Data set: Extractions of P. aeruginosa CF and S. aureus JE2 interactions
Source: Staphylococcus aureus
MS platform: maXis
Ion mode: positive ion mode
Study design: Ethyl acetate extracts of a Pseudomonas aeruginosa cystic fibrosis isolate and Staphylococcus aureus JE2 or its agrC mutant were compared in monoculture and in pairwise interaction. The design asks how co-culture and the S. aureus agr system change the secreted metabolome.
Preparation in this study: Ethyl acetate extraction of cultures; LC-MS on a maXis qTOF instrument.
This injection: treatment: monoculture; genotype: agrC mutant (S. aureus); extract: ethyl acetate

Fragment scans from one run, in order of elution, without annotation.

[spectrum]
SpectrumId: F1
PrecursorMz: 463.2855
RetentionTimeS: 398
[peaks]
> pic 463.2857 intensité 1.000
> pic 419.1792 intensité 0.120
> pic 377.1649 intensité 0.113
> pic 359.8664 intensité 0.105
> pic 373.8751 intensité 0.105
> pic 311.8605 intensité 0.102
> pic 325.8728 intensité 0.100
> pic 351.1567 intensité 0.100
> pic 308.1530 intensité 0.098
> pic 366.8811 intensité 0.098

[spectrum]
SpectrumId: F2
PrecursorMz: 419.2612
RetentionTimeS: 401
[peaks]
> pic 419.2619 intensité 1.000
> pic 332.3501 intensité 0.100
> pic 157.0587 intensité 0.082
> pic 411.4123 intensité 0.079
> pic 417.4167 intensité 0.078
> pic 155.0622 intensité 0.073
> pic 257.0236 intensité 0.073
> pic 323.9464 intensité 0.073
> pic 145.0171 intensité 0.072
> pic 282.3433 intensité 0.072

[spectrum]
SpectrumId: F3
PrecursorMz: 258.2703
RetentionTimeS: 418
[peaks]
> pic 258.2714 intensité 1.000
> pic 198.9149 intensité 0.162
> pic 144.0590 intensité 0.159
> pic 216.9281 intensité 0.110
> pic 112.0093 intensité 0.090
> pic 234.9368 intensité 0.081
> pic 201.7597 intensité 0.073
> pic 180.1113 intensité 0.071
> pic 253.9442 intensité 0.071
> pic 236.9388 intensité 0.070

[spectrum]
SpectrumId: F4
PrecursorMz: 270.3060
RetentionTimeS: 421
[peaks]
> pic 270.3062 intensité 1.000
> pic 213.9998 intensité 0.052
> pic 156.9639 intensité 0.048
> pic 266.1165 intensité 0.047
> pic 203.9935 intensité 0.044
> pic 181.0634 intensité 0.044
> pic 157.9679 intensité 0.043
> pic 243.9183 intensité 0.042
> pic 142.0130 intensité 0.040
> pic 145.8620 intensité 0.040

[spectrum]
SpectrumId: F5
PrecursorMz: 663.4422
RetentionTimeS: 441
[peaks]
> pic 663.4408 intensité 1.000
> pic 349.1393 intensité 0.167
> pic 653.1921 intensité 0.092
> pic 590.7267 intensité 0.084
> pic 312.2859 intensité 0.083
> pic 495.2603 intensité 0.080
> pic 563.9818 intensité 0.080
> pic 510.0017 intensité 0.077
> pic 503.4518 intensité 0.067
> pic 439.1957 intensité 0.065

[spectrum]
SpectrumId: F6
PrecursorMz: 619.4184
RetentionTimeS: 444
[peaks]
> pic 619.4177 intensité 1.000
> pic 330.8823 intensité 0.056
> pic 617.4259 intensité 0.048
> pic 288.3578 intensité 0.039
> pic 595.2582 intensité 0.039
> pic 337.1453 intensité 0.038
> pic 523.7477 intensité 0.037
> pic 526.6074 intensité 0.037
> pic 229.1089 intensité 0.037
> pic 376.8519 intensité 0.037

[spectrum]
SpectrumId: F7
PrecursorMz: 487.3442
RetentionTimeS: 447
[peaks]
> pic 487.3438 intensité 1.000
> pic 446.8535 intensité 0.103
> pic 485.0874 intensité 0.095
> pic 379.8133 intensité 0.086
> pic 400.4416 intensité 0.084
> pic 147.0036 intensité 0.083
> pic 382.7980 intensité 0.083
> pic 73.9075 intensité 0.075
> pic 243.9743 intensité 0.074
> pic 136.9175 intensité 0.072

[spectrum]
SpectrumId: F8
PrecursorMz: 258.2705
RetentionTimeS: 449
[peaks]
> pic 258.2701 intensité 1.000
> pic 144.0557 intensité 0.145
> pic 175.0609 intensité 0.137
> pic 216.9095 intensité 0.118
> pic 234.9600 intensité 0.100
> pic 155.9134 intensité 0.096
> pic 252.9508 intensité 0.086
> pic 183.1099 intensité 0.080
> pic 246.0053 intensité 0.080
> pic 241.2834 intensité 0.078

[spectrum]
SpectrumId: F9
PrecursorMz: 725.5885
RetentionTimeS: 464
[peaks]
> pic 374.2879 intensité 1.000
> pic 375.2930 intensité 0.690
> pic 684.8179 intensité 0.124
> pic 247.2086 intensité 0.122
> pic 386.8897 intensité 0.120
> pic 627.2540 intensité 0.109
> pic 660.3737 intensité 0.107
> pic 273.9359 intensité 0.105
> pic 723.4504 intensité 0.105
> pic 360.0476 intensité 0.094

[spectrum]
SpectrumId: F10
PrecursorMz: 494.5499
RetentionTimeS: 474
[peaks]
> pic 494.5485 intensité 1.000
> pic 242.2731 intensité 0.104
> pic 345.9511 intensité 0.087
> pic 492.1553 intensité 0.076
> pic 434.8977 intensité 0.073
> pic 452.1615 intensité 0.073
> pic 450.3604 intensité 0.072
> pic 365.2057 intensité 0.066
> pic 462.2899 intensité 0.065
> pic 404.8706 intensité 0.064

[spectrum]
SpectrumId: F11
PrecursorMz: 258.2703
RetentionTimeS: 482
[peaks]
> pic 258.2716 intensité 1.000
> pic 144.0596 intensité 0.234
> pic 256.2550 intensité 0.183
> pic 94.0738 intensité 0.096
> pic 96.9408 intensité 0.079
> pic 190.9923 intensité 0.079
> pic 218.9250 intensité 0.079
> pic 198.9109 intensité 0.078
> pic 149.1250 intensité 0.074
> pic 202.9743 intensité 0.074

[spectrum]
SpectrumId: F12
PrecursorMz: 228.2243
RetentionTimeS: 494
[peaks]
> pic 228.2251 intensité 1.000
> pic 210.2143 intensité 0.106
> pic 206.9405 intensité 0.084
> pic 185.9160 intensité 0.077
> pic 194.1131 intensité 0.075
> pic 216.0925 intensité 0.075
> pic 59.0851 intensité 0.067
> pic 178.1030 intensité 0.065
> pic 214.9355 intensité 0.064
> pic 187.1719 intensité 0.063
